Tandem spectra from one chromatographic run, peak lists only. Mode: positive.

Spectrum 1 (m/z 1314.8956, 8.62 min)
# Abundant (over 20%)
501.3520,967.7039,968.7080
# Less abundant (5 to 20%)
323.2330,614.4366,615.4387,741.5345,742.5361,840.6034,969.7098

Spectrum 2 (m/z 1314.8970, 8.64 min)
# Abundant (over 20%)
501.3524,967.7047,968.7079
# Less abundant (5 to 20%)
323.2335,502.3542,614.4355,741.5364,742.5384,840.6068,969.7094

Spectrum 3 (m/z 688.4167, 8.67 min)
# Abundant (over 20%)
684.9070,685.4113,685.9069,686.4152,686.9056,688.4094
# Less abundant (5 to 20%)
134.0991,202.0834,392.2460,433.7659

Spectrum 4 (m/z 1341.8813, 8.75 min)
# Abundant (over 20%)
1336.8679,1337.8719,1338.8755,1339.8763
# Low abundance (up to 5%)
230.0140,1334.2640,1337.6797,1338.2191,1339.2372,1341.8751

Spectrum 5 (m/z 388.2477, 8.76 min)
# Abundant (over 20%)
388.2443
# Less abundant (5 to 20%)
148.1112,194.1138,283.1712,339.2319
# Low abundance (up to 5%)
178.0679,197.1315,292.1866,331.1545,385.2320

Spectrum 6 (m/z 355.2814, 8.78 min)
# Abundant (over 20%)
177.1274
# Less abundant (5 to 20%)
133.0979,137.0347,137.0589,137.0973,161.0942,165.0829,178.1306,183.1063,193.1228

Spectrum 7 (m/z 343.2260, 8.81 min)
# Abundant (over 20%)
343.2244
# Less abundant (5 to 20%)
105.0711,109.0987,119.0873,211.0688,240.2339,285.1795,295.1927,341.1825,341.2435

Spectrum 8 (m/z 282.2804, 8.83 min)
# Abundant (over 20%)
282.2788
# Less abundant (5 to 20%)
121.0995,142.1168,150.0896,170.1579,177.1671,196.0663,197.0562,198.1773,263.2377

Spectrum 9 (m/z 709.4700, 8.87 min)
# Abundant (over 20%)
343.2254,388.2438,389.2480
# Less abundant (5 to 20%)
280.1359,345.2314,361.2308,376.2361,390.2551,393.2445,706.4462

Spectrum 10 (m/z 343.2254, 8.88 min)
# Abundant (over 20%)
343.2244
# Less abundant (5 to 20%)
199.1134,211.1237,230.0986,232.9917,245.2223,302.2077,341.1782,341.2638
# Low abundance (up to 5%)
285.1768

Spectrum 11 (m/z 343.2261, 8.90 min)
# Abundant (over 20%)
341.1792,343.2248
# Less abundant (5 to 20%)
110.9835,119.0859,133.1032,157.1069,162.0663,258.2236,302.2083,325.2011

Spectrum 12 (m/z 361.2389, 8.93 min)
# Abundant (over 20%)
177.1259,178.1280,179.1366,361.2404
# Less abundant (5 to 20%)
131.0814,145.0975,182.9971,205.0135,213.0906,269.2220

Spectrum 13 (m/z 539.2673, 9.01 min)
# Abundant (over 20%)
451.2088,539.2632
# Less abundant (5 to 20%)
133.1054,143.0738,149.0998,217.0921,263.0878,303.1872,437.1856,536.3779

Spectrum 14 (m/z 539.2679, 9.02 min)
# Abundant (over 20%)
539.2649
# Less abundant (5 to 20%)
267.1505,281.1924,303.1845,369.2400,422.2375,451.2177,477.2694,510.2276,537.3196

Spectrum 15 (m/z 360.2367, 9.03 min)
# Abundant (over 20%)
360.2342
# Less abundant (5 to 20%)
109.1017,145.0959,146.1014,161.1030,232.1122,317.1825,328.2043,335.1744,358.3672

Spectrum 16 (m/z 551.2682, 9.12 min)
# Abundant (over 20%)
533.2569,551.2659
# Less abundant (5 to 20%)
407.2141,450.2505,460.2231,462.2357,523.2777,524.2898,534.2551,549.2514

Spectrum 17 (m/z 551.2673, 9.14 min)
# Abundant (over 20%)
533.2556,551.2656
# Less abundant (5 to 20%)
211.1210,421.2332,435.2217,461.2283,462.2350,479.2478,523.2709,534.2619

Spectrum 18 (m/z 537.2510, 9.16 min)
# Abundant (over 20%)
509.2523,535.2263,537.2466
# Less abundant (5 to 20%)
421.2076,436.2208,437.2292,438.2180,476.2197,481.2591,510.2561

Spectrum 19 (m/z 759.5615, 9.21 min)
# Abundant (over 20%)
759.5572
# Low abundance (up to 5%)
149.0610,166.0641,171.1164,221.1459,359.2500,507.7560,632.3969,680.5441,757.4565

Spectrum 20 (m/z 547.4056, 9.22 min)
# Abundant (over 20%)
293.1769,311.1877,329.1976,330.1985,461.2220,463.2109,477.2308,533.2551,534.2459,545.3679

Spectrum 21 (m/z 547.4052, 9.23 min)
# Abundant (over 20%)
293.1772,311.1910,312.1922,329.1990,461.2258,476.2172,521.2509,533.2558,545.3680
# Less abundant (5 to 20%)
477.2246

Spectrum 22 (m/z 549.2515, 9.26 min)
# Abundant (over 20%)
311.1913,329.1981,521.2594,549.2487
# Less abundant (5 to 20%)
293.1816,330.1985,420.2299,522.2563,529.2429,547.4077

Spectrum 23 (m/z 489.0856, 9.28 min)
# Abundant (over 20%)
360.2336,489.0838
# Less abundant (5 to 20%)
149.0268,295.2033,299.1225,361.2314,427.3238,482.2751,487.2701,487.3058

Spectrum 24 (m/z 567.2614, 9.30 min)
# Abundant (over 20%)
567.2582
# Less abundant (5 to 20%)
295.1926,320.1429,465.2119,493.2073,493.2796,523.2695,524.2766,549.2482,565.2455

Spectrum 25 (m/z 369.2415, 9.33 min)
# Abundant (over 20%)
369.2377
# Less abundant (5 to 20%)
132.1028,141.0675,146.0846,205.0849,285.2154,311.1862,311.2352,324.3272,329.1983

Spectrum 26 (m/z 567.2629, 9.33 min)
# Abundant (over 20%)
523.2708,567.2593
# Less abundant (5 to 20%)
224.1105,436.2307,477.2783,494.2556,495.2813,523.2214,539.2611,549.2502

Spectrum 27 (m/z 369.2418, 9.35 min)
# Abundant (over 20%)
369.2406
# Less abundant (5 to 20%)
109.0955,145.0065,187.0658,244.0517,310.2131,311.1856,313.1670,367.1700,367.2138

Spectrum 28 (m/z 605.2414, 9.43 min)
# Abundant (over 20%)
477.2317,499.2152,500.2170,531.2350,549.2505,550.2545,559.2338,591.2551,603.2196,605.2360

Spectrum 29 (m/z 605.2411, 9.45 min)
# Abundant (over 20%)
485.2313,500.2187,531.2387,549.2498,550.2563,559.2401,591.2585,603.2279,603.4031,605.2349

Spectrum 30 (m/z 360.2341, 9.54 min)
# Abundant (over 20%)
121.0657,177.1275,360.2357
# Less abundant (5 to 20%)
119.0854,139.0559,140.0551,143.0833,149.1314,178.1288,229.1189

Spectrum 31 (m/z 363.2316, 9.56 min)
# Abundant (over 20%)
363.2302
# Less abundant (5 to 20%)
151.0993,152.0504,187.1146,329.7193,333.1989,337.2070,347.3128,360.2340,361.2365

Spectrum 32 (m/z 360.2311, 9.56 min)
# Abundant (over 20%)
177.1276,229.1246,360.2334
# Less abundant (5 to 20%)
121.0640,133.1024,149.1356,178.1304,319.1804,328.2050,338.2041

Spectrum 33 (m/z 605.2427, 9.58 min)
# Abundant (over 20%)
498.2065,499.2080,500.2199,501.2274,502.2357,529.2197,545.2183,546.2256,603.2200,605.2401

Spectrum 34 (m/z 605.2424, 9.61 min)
# Abundant (over 20%)
486.2100,498.2032,499.2105,500.2187,501.2248,502.2278,527.2060,529.2211,603.2220,605.2375

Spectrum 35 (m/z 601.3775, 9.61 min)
# Abundant (over 20%)
337.2039,490.2407,497.2046,498.2053,499.2118,500.2196,501.2270,527.2105,528.2121,529.2215

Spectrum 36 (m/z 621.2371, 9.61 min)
# Abundant (over 20%)
474.2385,619.2133,621.2322
# Less abundant (5 to 20%)
472.2246,473.2324,475.2395,490.2328,493.2552,532.2104,535.2170

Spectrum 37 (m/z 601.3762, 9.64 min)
# Abundant (over 20%)
267.1265,319.1934,337.2063,498.2038,499.2091,500.2180,501.2253,527.2072,528.2054,529.2216

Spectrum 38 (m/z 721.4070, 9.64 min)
# Abundant (over 20%)
421.2579,681.4115,721.4016
# Less abundant (5 to 20%)
124.9979,171.1140,337.2053,343.2720,422.2481,519.9603,682.4121

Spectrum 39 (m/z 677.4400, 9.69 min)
# Abundant (over 20%)
124.9985,169.0241,267.1254,323.1844,467.3055,545.3154,565.3147,675.3158,675.4205,677.4374

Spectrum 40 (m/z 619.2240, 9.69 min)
# Abundant (over 20%)
503.2448,515.2455,521.2525,531.2382,533.2495,549.2496,550.2551,551.2623,559.2312,605.2717

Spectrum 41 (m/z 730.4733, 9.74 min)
# Abundant (over 20%)
421.2571,422.2591
# Less abundant (5 to 20%)
166.0699,171.0633,193.0896,215.1071,224.1120,280.1403,375.2067,730.4702

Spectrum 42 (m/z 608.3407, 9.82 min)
# Abundant (over 20%)
608.3370
# Less abundant (5 to 20%)
300.1560,314.1116,314.1710,335.2282,419.2805,499.2409,501.2303,559.2283,580.3032

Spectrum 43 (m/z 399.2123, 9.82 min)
# Abundant (over 20%)
399.2090
# Less abundant (5 to 20%)
97.1131,137.0605,144.0810,153.0573,171.0649,228.1288,275.7863,357.1975,397.2716

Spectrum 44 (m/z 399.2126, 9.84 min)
# Abundant (over 20%)
399.2084
# Less abundant (5 to 20%)
144.0825,153.0541,171.0616,397.2761
# Low abundance (up to 5%)
144.1179,179.1262,180.0515,239.1091,352.2771

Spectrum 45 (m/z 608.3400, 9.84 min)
# Abundant (over 20%)
608.3378
# Less abundant (5 to 20%)
300.1573,314.1687,346.1504,419.2723,499.2401,526.2951
# Low abundance (up to 5%)
177.1156,500.2506,567.2963

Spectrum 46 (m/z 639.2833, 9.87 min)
# Abundant (over 20%)
639.2807
# Less abundant (5 to 20%)
451.2079,465.2287,493.2605,503.2411,521.2506,523.2308,538.2565,539.2663,565.2418

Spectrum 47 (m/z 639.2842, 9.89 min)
# Abundant (over 20%)
538.2570,639.2829
# Less abundant (5 to 20%)
451.2124,466.2355,493.2597,503.2453,521.2546,539.2595,565.2425,566.2480

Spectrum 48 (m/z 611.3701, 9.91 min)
# Abundant (over 20%)
419.2733,499.2426,500.2450,608.3427,611.3679
# Less abundant (5 to 20%)
276.1003,401.2729,420.2796,555.4042,609.3472

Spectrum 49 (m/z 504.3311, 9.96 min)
# Abundant (over 20%)
504.3292
# Less abundant (5 to 20%)
147.1154,163.1099,190.1241,236.1338,247.0931,332.1831,444.3000,445.3101,502.3123

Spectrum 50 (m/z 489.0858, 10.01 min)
# Abundant (over 20%)
149.0226,417.0240,489.0849
# Less abundant (5 to 20%)
119.0751,150.0243,245.0777,299.1358,419.0179,442.7764,485.3732

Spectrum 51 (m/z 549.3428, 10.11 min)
# Abundant (over 20%)
549.3387
# Less abundant (5 to 20%)
225.0742,307.0971,308.0968,309.1066,434.2293,489.3043,533.2721,546.3672,547.3695

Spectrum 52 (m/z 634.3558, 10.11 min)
# Abundant (over 20%)
463.2300,634.3514
# Less abundant (5 to 20%)
251.0913,291.0865,419.2834,499.2064,521.2253,548.2504,550.2573,632.4142

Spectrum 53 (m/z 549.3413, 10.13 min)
# Abundant (over 20%)
549.3381
# Less abundant (5 to 20%)
276.1612,377.1938,378.1847,433.2280,546.3710,547.3736
# Low abundance (up to 5%)
161.0594,307.0897,489.3113

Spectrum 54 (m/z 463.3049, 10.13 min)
# Abundant (over 20%)
463.3016
# Less abundant (5 to 20%)
427.3494,428.3623,445.3628,446.3766
# Low abundance (up to 5%)
165.0907,214.1684,275.2689,447.3801,461.3170

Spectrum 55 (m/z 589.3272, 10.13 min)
# Abundant (over 20%)
589.3249
# Less abundant (5 to 20%)
165.0868,331.2041,351.1212,375.2504,376.2517,477.2026,477.2509,503.2061,587.7654

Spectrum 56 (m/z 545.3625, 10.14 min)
# Abundant (over 20%)
121.0650,179.0699,225.0765,307.0947,308.0964,377.1921,433.2343,434.2413,467.3299,545.3614

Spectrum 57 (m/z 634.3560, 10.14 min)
# Abundant (over 20%)
632.4126,634.3543
# Less abundant (5 to 20%)
159.1186,295.1951,463.2370,464.2288,499.2071,521.2299,548.2428,632.4867

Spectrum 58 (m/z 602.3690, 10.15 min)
# Abundant (over 20%)
246.1479,602.3649
# Less abundant (5 to 20%)
263.0719,292.1498,304.1335,353.2481,370.1913,430.2225,542.3426,586.4619

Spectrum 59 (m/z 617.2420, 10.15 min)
# Abundant (over 20%)
498.2041,499.2119,500.2211,543.2033,545.2107,617.2368
# Less abundant (5 to 20%)
472.2256,474.2426,497.1926,546.2266

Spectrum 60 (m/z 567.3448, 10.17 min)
# Abundant (over 20%)
375.2512,455.2175,567.3408
# Less abundant (5 to 20%)
146.9779,376.2528,456.2183,565.3146
# Low abundance (up to 5%)
127.0946,278.1388,369.1091

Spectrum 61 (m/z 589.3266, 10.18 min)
# Abundant (over 20%)
589.3245
# Less abundant (5 to 20%)
141.9387,165.0917,351.1221,375.2486,477.2015,477.2610,551.4304,569.3134,586.4012

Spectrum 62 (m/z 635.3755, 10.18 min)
# Abundant (over 20%)
500.2201,548.2398,632.4135,633.3488,633.4099,635.3690
# Less abundant (5 to 20%)
331.2133,463.2343,499.2133,549.2436

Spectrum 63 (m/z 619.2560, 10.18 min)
# Abundant (over 20%)
500.2217,531.2392,545.2128,549.2476,550.2576,551.2625,559.2346,605.2752,617.2401,619.2537

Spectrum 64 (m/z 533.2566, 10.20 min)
# Abundant (over 20%)
515.2438,516.2447,533.2554
# Less abundant (5 to 20%)
238.1383,250.1766,361.2475,472.2613,500.2183,501.2300,517.2545

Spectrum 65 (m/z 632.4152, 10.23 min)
# Abundant (over 20%)
233.0801,463.2276,499.2122,500.2150,503.2504,504.2518,531.2477,548.2419,549.2440,632.4113

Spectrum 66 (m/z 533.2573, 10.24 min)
# Abundant (over 20%)
533.2545
# Less abundant (5 to 20%)
435.2520,447.2181,461.2712,474.2416,505.2599,507.2745,515.2444,516.2443
# Low abundance (up to 5%)
500.2187

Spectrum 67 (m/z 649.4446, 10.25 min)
# Abundant (over 20%)
479.2445,493.2597,503.2514,523.2324,537.2473,547.2319,551.2666,552.2715,553.2770,649.4438

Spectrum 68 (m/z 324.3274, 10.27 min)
# Abundant (over 20%)
324.3262
# Less abundant (5 to 20%)
181.1589,251.1241
# Low abundance (up to 5%)
111.1157,156.1363,170.1503,220.1035,223.0996,265.2543,322.3158

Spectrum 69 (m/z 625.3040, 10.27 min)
# Abundant (over 20%)
376.2291,581.3156,582.3149,623.2789,625.3027
# Less abundant (5 to 20%)
433.2856,549.2755,550.2804,553.2765,559.2386

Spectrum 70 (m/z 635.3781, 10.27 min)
# Abundant (over 20%)
463.2315,498.1991,632.4125,633.2325,633.3522,633.4619,635.3782
# Less abundant (5 to 20%)
403.2096,499.2102,633.4139

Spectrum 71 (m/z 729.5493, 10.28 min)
# Abundant (over 20%)
729.5455
# Less abundant (5 to 20%)
151.1079,173.1349,184.0708,199.1586,224.1205,351.1172,390.2061,391.2006,575.2369

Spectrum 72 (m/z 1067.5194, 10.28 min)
# Abundant (over 20%)
533.2531,535.2701,536.2728
# Less abundant (5 to 20%)
534.2574,537.2757

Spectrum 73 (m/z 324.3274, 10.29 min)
# Abundant (over 20%)
265.2520,324.3265
# Less abundant (5 to 20%)
149.1309,209.1059,247.2431,266.2630
# Low abundance (up to 5%)
167.1567,170.1537,215.0868,322.1508

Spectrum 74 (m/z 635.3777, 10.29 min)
# Abundant (over 20%)
565.2437,575.3497,632.4194,633.4119,635.3745
# Less abundant (5 to 20%)
403.2108,463.2271,480.2404,537.2485,633.3527

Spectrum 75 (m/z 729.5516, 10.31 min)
# Abundant (over 20%)
729.5462
# Less abundant (5 to 20%)
143.0859,248.0386,280.1375,360.2425,363.7654,376.2362,558.2507,638.4374,727.4894

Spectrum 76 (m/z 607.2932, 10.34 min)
# Abundant (over 20%)
533.2522,607.2927
# Less abundant (5 to 20%)
461.2244,478.2372,506.2366,535.2695,550.2560,551.2659,604.3926,605.4164

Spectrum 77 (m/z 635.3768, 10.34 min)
# Abundant (over 20%)
503.2488,531.2386,549.2468,550.2549,559.2359,591.2628,632.4095,633.3443,633.4164,635.3719

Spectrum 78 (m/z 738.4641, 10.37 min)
# Abundant (over 20%)
738.4597
# Less abundant (5 to 20%)
207.0651,281.1340,365.1100,445.2788,551.5072,708.4406,735.4376,735.4860,736.4439

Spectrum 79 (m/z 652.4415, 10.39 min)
# Abundant (over 20%)
344.2047,376.2301,377.2283,652.4395
# Less abundant (5 to 20%)
105.0713,358.2207,649.3851,649.4413,650.3735,650.4356

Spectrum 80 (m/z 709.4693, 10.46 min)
# Abundant (over 20%)
709.4630
# Less abundant (5 to 20%)
140.9268,215.1802,224.1116,342.1811,364.1800,441.1772,705.4821,706.4120,707.4561

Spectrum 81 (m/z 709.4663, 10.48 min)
# Abundant (over 20%)
709.4641
# Less abundant (5 to 20%)
166.0682,278.1224,339.1794,381.2902,503.2670,706.4596,706.9711,707.3821,707.4212

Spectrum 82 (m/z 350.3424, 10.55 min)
# Abundant (over 20%)
350.3409
# Less abundant (5 to 20%)
95.0837,107.0859,114.0893,122.1066,184.1641,205.1126,268.2557,269.2827,331.2277

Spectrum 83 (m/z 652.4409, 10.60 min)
# Abundant (over 20%)
376.2298,465.2258,480.2503,565.2432,566.2492,652.4400
# Less abundant (5 to 20%)
219.1812,344.2003,358.2209,650.4437

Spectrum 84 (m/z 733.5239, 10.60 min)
# Abundant (over 20%)
733.5184
# Less abundant (5 to 20%)
134.0423,237.2184,274.2119,292.2318,310.2383,328.2428,670.4346,715.5083,731.4484

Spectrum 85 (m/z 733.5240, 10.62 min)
# Abundant (over 20%)
733.5215
# Less abundant (5 to 20%)
134.0433,274.2246,292.2277,293.2193,310.2390,328.2477,346.2615,408.2411,426.2506

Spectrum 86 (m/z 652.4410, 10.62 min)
# Abundant (over 20%)
358.2179,376.2312,465.2247,521.2481,565.2424,566.2488,567.2419,652.4370
# Less abundant (5 to 20%)
480.2496,649.4402

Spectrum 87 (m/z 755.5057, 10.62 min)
# Abundant (over 20%)
755.4996
# Less abundant (5 to 20%)
91.0603,116.0626,121.1042,184.0753,344.2014,349.2860,622.4670,753.5155,753.9715

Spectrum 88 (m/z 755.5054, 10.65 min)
# Abundant (over 20%)
755.5004
# Less abundant (5 to 20%)
184.0727,581.4619,622.4687,640.4741,641.4854,647.4409,736.4739,737.4962,752.5710

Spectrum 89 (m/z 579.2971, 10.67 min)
# Abundant (over 20%)
533.2507,534.2546,577.2797,579.2946
# Less abundant (5 to 20%)
460.2184,462.2245,493.2435,535.2610,548.2429,549.2440

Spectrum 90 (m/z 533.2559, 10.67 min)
# Abundant (over 20%)
533.2521
# Less abundant (5 to 20%)
431.1828,446.2422,447.2306,461.2674,504.2045,505.2597
# Low abundance (up to 5%)
435.2568,462.2682,507.2719

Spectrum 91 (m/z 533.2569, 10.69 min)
# Abundant (over 20%)
505.2576,533.2554
# Less abundant (5 to 20%)
446.2459,461.2758,504.2216,506.2665
# Low abundance (up to 5%)
421.2303,445.2061,447.2042,507.2677

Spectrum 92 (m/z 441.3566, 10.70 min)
# Abundant (over 20%)
441.3546
# Less abundant (5 to 20%)
206.0657,241.1017,257.2722,399.3485,439.3561

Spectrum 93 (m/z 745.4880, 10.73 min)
# Abundant (over 20%)
745.4861
# Less abundant (5 to 20%)
194.9982,280.1261,344.2577,569.4547,577.5142,723.5129,742.8290,743.4295,743.4843

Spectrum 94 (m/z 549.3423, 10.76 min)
# Abundant (over 20%)
185.0792,225.0761,549.3398
# Less abundant (5 to 20%)
151.0747,159.1202,175.1562,360.2301,377.1978,437.2159,547.3288

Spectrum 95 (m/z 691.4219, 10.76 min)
# Abundant (over 20%)
691.4190
# Less abundant (5 to 20%)
123.0357,139.0652,550.4673,687.4896,688.4730,688.5257,689.4080,689.4592,689.5204

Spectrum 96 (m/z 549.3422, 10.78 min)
# Abundant (over 20%)
207.0622,549.3378
# Less abundant (5 to 20%)
161.0617,179.0700,180.0733,185.0798,197.0816,225.0737,251.0909,489.3156

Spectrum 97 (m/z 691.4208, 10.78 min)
# Abundant (over 20%)
691.4171
# Less abundant (5 to 20%)
152.0529,163.1111,166.0708,199.1440,392.2188,520.7633,549.4878,680.9339
# Low abundance (up to 5%)
581.3172

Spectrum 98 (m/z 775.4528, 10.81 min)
# Abundant (over 20%)
775.4478
# Less abundant (5 to 20%)
128.0582,143.1739,148.0697,233.1497,368.1964,432.2028,470.2534,773.4840,773.5809

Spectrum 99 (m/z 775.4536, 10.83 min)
# Abundant (over 20%)
775.4466
# Less abundant (5 to 20%)
171.1168,254.1684,268.1773,309.2484,369.2064,432.2031,447.2448,549.3416,773.4398

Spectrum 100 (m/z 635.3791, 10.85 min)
# Abundant (over 20%)
187.0779,205.0845,233.0795,251.0907,269.1003,575.3521,632.4149,633.4143,635.3771
# Less abundant (5 to 20%)
403.2041

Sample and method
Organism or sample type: Cyanobacteria
Acquired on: maXis
Preparation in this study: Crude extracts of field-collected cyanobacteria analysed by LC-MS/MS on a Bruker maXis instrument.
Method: maXis LC-MS/MS
Material: field-collected marine cyanobacteria crude extract
Study: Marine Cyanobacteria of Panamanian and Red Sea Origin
